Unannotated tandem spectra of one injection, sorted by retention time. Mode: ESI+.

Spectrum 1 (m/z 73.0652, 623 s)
53.4151 203
56.0500 255
63.4494 179
67.4416 191
73.0651 999

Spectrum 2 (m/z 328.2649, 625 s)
75.0265 843
76.0261 31
93.0369 232
98.9843 40
117.0730 165
187.1112 999
199.1108 39
213.1263 48
227.1424 97
269.1892 140
286.2188 99
304.2290 120

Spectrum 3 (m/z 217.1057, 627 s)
55.0548 38
69.0704 338
77.0965 42
83.0495 75
89.0601 51
101.0598 74
111.0441 301
111.1171 212
125.0962 39
155.0698 656
173.0805 587
199.0961 76
217.1047 999

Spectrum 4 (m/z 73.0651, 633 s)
51.0425 134
51.0749 118
55.8608 140
57.5752 142
58.7533 166
60.2650 168
68.2642 137
73.0652 999

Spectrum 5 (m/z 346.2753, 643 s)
75.0265 999
76.0260 31
93.0368 243
117.0729 208
230.2106 45
242.2291 41
260.2403 21
286.2186 477
287.2213 73
304.2290 522
305.2317 72

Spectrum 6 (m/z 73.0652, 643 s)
53.4138 194
57.4201 149
65.2141 166
73.0653 999

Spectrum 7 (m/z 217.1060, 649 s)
69.0703 253
83.0496 47
83.0858 26
101.0597 55
111.0443 274
111.1171 141
155.0699 412
173.0802 396
198.9015 32
217.1046 999

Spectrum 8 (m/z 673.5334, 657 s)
75.0265 999
93.0369 288
117.0729 394
267.1219 193
286.2180 137
304.2285 218
323.1833 174
328.2649 114
360.2375 29
415.1745 68
471.2386 22

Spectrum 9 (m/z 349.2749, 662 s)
75.0264 680
76.0261 237
76.0297 58
77.0233 999
93.0368 243
94.0364 63
95.0335 403
117.0729 33
119.0694 196
230.2106 284
231.2140 52
244.2307 34
287.2210 62
288.2172 486
289.2207 135
305.2330 125
306.2282 830
307.2300 222

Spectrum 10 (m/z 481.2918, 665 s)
179.8938 40
355.2223 653
356.2278 71
406.1445 51
481.2910 999

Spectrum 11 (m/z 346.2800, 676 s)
75.0265 999
76.0259 25
76.0297 22
93.0368 266
117.0729 324
230.2106 57
286.2186 654
287.2210 100
304.2290 760
305.2310 128

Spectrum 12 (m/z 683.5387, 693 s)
73.0471 33
90.0258 34
101.9419 32
237.1448 40
255.1561 110
353.2640 999
354.2680 112
359.0268 52
420.3843 41
422.9072 38
451.3030 178
469.3118 116

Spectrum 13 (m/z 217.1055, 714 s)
69.0703 93
111.0441 128
155.0707 310
173.0810 399
217.1041 999

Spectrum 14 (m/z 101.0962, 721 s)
53.1751 152
59.0609 999
74.0970 273
88.0772 176
94.5696 175

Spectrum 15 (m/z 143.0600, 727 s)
69.0453 486
74.9471 45
75.0265 224
114.8674 51
143.0632 999

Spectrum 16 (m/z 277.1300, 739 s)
62.8874 29
72.9202 30
80.0525 29
105.0183 36
115.0390 225
129.0181 166
133.0494 42
147.1937 30
157.0491 999

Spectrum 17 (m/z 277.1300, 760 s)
83.8751 20
105.0188 21
115.0387 192
118.1248 22
129.0178 201
133.0495 42
157.0137 28
157.0491 999
258.9034 25

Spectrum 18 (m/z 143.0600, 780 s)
55.9191 42
69.0455 301
75.0266 98
143.0631 999

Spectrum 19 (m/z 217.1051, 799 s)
111.0438 75
126.8801 36
155.0699 158
173.0809 162
217.1041 999

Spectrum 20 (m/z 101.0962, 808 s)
51.8520 74
59.0610 999
60.2649 90
61.6053 75
74.0969 159
78.5249 107

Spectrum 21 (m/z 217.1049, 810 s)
65.0489 38
69.0701 41
78.8912 43
155.0696 177
173.0811 115
217.1042 999

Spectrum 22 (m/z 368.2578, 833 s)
58.9017 22
119.9365 26
275.2261 34
292.3441 35
368.2578 999

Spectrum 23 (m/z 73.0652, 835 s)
63.8996 198
73.0652 999

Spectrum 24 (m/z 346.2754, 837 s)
75.0265 999
76.0260 30
93.0368 316
117.0728 217
230.2105 48
242.2292 44
260.2393 23
286.2185 411
287.2212 64
304.2289 585
305.2315 97

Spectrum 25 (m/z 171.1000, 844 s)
58.9024 46
69.0704 129
71.0087 55
89.0712 130
93.0700 73
99.0441 51
106.8701 52
107.0858 60
171.0988 999

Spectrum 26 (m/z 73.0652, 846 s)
50.6391 281
52.3789 248
68.2145 249
73.0652 999

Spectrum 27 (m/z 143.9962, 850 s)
56.9654 141
61.0079 48
62.9296 29
70.0131 348
79.0182 999
81.0146 34
84.9600 644
88.0234 495
97.1012 26
100.1122 50
102.9703 41
103.9556 104
121.9659 96

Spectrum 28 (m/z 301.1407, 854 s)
60.9483 53
63.9701 50
81.8816 58
84.9602 125
88.9530 87
97.1134 63
110.0799 55
190.9153 295
208.9247 248
218.9099 889
219.8979 269
232.9293 77
236.9209 999
236.9496 447
237.9085 346
254.9310 151
301.1412 364

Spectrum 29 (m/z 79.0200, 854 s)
52.7678 81
53.9777 73
56.9655 999
63.9983 348
79.0216 559

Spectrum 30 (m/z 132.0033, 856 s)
60.0450 21
72.9376 83
73.0654 26
78.9993 69
79.0183 40
79.9971 21
88.0045 999
89.0022 371
97.0097 458
98.0074 197
98.9615 71
100.0144 44
100.9569 25
106.0147 23
113.9636 75
115.9640 910
116.9729 39
117.9595 367

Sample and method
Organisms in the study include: Bacteria, Fungi
MS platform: Q Exactive Plus
This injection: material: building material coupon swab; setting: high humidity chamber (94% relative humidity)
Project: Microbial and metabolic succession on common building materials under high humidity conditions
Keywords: metabolomics, built environment
Accession: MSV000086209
